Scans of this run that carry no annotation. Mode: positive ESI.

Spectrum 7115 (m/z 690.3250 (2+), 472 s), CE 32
101.0708 17
102.0546 20
110.0713 82
129.1021 36
136.0748 26
197.1282 19
308.1615 15
326.1702 27
411.2586 16
421.2458 17
471.2050 32
694.8504 18
941.3994 100
942.3833 32

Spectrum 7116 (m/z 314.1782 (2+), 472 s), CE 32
91.0544 8
110.0711 67
147.0722 10
156.0767 60
275.1244 42
282.0530 8
293.1337 9
296.1639 9
299.2022 13
300.0606 38
301.0635 7
305.1732 100
305.6743 35
317.2101 15

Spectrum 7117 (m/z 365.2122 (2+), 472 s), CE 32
68.4071 14
84.0802 17
109.5545 15
110.0711 100
147.1132 14
153.0254 14
156.0782 16
216.1773 15
218.8705 21
257.8826 14
302.7525 16
336.9317 28
347.1760 23
489.6999 17

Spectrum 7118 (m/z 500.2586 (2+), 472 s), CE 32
72.0808 85
84.0806 82
86.0965 40
110.0710 100
130.0866 79
147.1127 89
201.1257 40
212.1388 68
240.1325 37
299.2033 35
317.2112 36
318.2139 40
482.3241 46
760.3774 59

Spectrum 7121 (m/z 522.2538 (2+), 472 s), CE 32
110.0719 19
157.0614 16
201.1241 21
212.1407 35
229.1195 16
239.1030 22
240.1359 28
256.1282 56
284.1241 35
532.2694 50
661.3110 83
662.3190 21
760.3825 100
761.3847 29

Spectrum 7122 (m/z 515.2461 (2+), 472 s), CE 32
72.0808 100
84.0442 27
84.0807 25
86.0961 24
110.0712 35
129.1018 29
187.1445 24
212.1395 22
256.1278 47
284.1241 26
532.2728 71
647.3041 62
746.3687 61
747.3640 17

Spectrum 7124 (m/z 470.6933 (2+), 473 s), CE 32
70.0650 11
84.0810 30
84.3883 9
86.0962 16
110.0716 49
129.1023 14
204.1367 11
212.1199 9
226.1339 15
227.1403 24
426.2753 100
427.2709 15
462.2614 12
528.2594 10

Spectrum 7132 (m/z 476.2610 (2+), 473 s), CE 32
84.0447 9
86.0964 24
101.0709 15
110.0720 7
128.1071 7
129.1023 7
147.1129 6
173.1284 100
201.1238 18
207.1130 14
363.1668 7
476.2599 11
751.3987 30
752.3977 9

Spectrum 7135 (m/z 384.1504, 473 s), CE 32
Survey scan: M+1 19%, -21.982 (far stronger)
70.0651 1
96.0310 1
96.0434 1
110.0713 1
159.9906 1
160.0346 43
207.1144 1
259.1042 1
273.1197 1
287.0999 3
356.1565 2
366.1463 1
384.1501 100

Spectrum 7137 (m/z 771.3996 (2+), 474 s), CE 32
110.0715 100
120.0810 64
129.1024 51
136.0753 31
195.0855 22
245.0762 18
266.1247 13
384.2122 14
744.3837 13
767.0905 13
767.3954 21
800.9274 15
979.4869 19
979.9916 13

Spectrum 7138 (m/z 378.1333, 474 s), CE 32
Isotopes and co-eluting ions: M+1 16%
140.0020 6
154.0178 6
172.0282 38
190.0398 16
255.0637 8
268.0856 21
285.1145 7
286.0958 6
295.0966 38
303.1228 7
313.1067 62
334.1450 5
352.1541 6
378.1336 100

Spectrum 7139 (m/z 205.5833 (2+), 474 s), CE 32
84.0445 71
127.9562 49
128.0369 16
131.0493 71
141.9354 14
145.9665 71
159.9462 37
163.9768 27
172.0281 13
172.9859 13
177.9565 86
190.9959 50
191.9719 100
313.1054 14

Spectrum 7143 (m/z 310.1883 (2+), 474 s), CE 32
84.0808 33
110.0712 95
121.1013 28
156.0770 76
160.0554 42
169.0612 100
180.5238 23
216.0060 23
251.0942 26
287.1917 42
292.6762 20
296.9150 37
301.6795 27
463.3254 20

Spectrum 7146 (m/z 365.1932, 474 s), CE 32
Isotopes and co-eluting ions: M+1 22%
347.1811 3
365.1934 100

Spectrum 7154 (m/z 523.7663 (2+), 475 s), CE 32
84.0447 61
84.0809 61
86.0968 74
87.0555 40
110.0710 100
120.0811 44
129.1033 44
159.0926 86
171.0764 39
363.1674 54
419.2906 45
461.2975 44
523.7697 38
831.4216 40

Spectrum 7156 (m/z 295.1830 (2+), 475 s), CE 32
110.0714 24
190.0398 19
190.8731 24
208.8843 40
218.8691 24
236.8795 49
248.9045 19
249.1786 72
250.8930 50
268.9038 38
272.1796 100
272.6796 31
281.9126 19
295.1857 83

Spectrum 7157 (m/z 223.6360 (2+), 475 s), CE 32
56.2567 3
56.2635 3
105.9350 3
143.5817 6
149.9613 4
157.5786 3
195.9122 3
207.0323 35
208.0318 7
209.0117 15
210.0143 3
226.0434 100
227.0220 48
228.0229 8

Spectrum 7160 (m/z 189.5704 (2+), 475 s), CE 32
72.9366 11
84.9596 100
90.9476 13
102.9702 10
124.9288 22
125.9621 23
130.0505 14
130.9543 11
142.9385 22
143.9732 39
161.9816 21
174.9976 15

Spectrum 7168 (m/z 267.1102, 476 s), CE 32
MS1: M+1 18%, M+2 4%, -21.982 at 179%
81.0698 3
84.0805 3
110.0711 2
193.0839 5
249.1039 3
258.1695 2
267.1109 100

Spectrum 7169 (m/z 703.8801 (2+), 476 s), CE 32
129.1022 23
136.0757 100
185.1651 15
231.0975 15
235.1440 93
242.1496 18
261.1555 14
263.1388 52
332.1931 23
572.8149 14
703.8791 18
903.4803 25
1031.5363 13
1144.6281 22

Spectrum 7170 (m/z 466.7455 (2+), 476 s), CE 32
72.0809 55
74.0601 76
81.0698 40
84.0446 43
118.0860 55
140.0707 33
159.0918 94
203.1027 100
231.0986 41
288.1598 41
351.1893 91
394.2061 44
449.2668 39
702.3906 59

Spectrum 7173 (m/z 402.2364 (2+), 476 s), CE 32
84.0445 11
84.0808 42
110.0715 34
129.1026 22
363.5379 10
363.8656 7
390.2064 7
393.2406 7
395.8810 7
402.2387 100
418.7643 7
426.2728 9
444.2819 14
476.2783 11

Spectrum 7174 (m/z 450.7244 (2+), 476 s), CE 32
72.0808 85
81.0698 17
110.0714 12
152.0701 13
256.1267 26
274.1876 16
287.1370 14
316.1920 34
334.2014 100
398.6989 23
403.2297 55
432.2761 24
518.2587 35
617.3233 40

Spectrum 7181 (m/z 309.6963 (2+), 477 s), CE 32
84.0808 65
110.0714 100
129.1020 16
156.0768 21
266.1611 16
284.1718 27
291.6856 22
299.2000 26
300.1938 15
300.6912 69
301.1906 24
309.6964 60
317.2112 26
426.2739 19

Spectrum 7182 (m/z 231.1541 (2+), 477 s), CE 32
81.0694 21
84.0807 64
86.0959 23
105.0340 17
131.0840 19
171.1138 17
183.9123 16
192.1204 23
199.0224 25
200.1535 17
213.1437 77
217.0335 42
222.1491 100
222.6503 35

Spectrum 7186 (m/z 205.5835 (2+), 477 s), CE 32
83.9296 9
84.0443 17
116.0531 9
127.9560 41
141.9352 14
144.9588 14
145.9665 66
159.9460 33
163.9772 25
172.9864 11
173.9605 11
177.9564 78
190.9966 43
191.9717 100

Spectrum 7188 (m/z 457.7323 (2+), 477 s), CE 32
72.0809 100
201.1240 16
212.1395 18
229.1187 13
239.1034 17
251.1400 12
256.1284 39
284.1236 17
287.1350 16
403.2295 40
405.7044 20
532.2734 54
631.3415 73
632.3431 16

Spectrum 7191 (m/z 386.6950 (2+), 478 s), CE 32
84.0444 100
86.0965 78
101.0711 35
129.0663 14
132.1018 43
169.1339 13
197.1288 43
213.1226 13
241.1197 21
243.1321 24
248.1135 14
254.1505 14
257.1203 13
298.1385 24

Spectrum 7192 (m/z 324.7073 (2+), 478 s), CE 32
70.0652 16
110.0714 21
112.0868 10
147.5872 14
156.0774 13
175.1188 13
292.6990 23
293.2021 10
294.1658 8
306.6970 72
307.1979 31
315.7022 100
316.2037 33
324.7068 73

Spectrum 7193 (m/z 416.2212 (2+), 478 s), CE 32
70.0651 16
72.0809 68
84.0445 20
86.0966 26
112.0872 16
118.0863 69
130.0656 32
159.0916 100
187.0876 22
334.6788 36
397.1811 40
482.2712 20
510.2697 31
696.3525 20

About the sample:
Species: Homo sapiens
MS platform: Thermo Q Exactive HF-X Orbitrap
Clinical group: normal semen quality
Material: seminal plasma
Birth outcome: Live birth
Run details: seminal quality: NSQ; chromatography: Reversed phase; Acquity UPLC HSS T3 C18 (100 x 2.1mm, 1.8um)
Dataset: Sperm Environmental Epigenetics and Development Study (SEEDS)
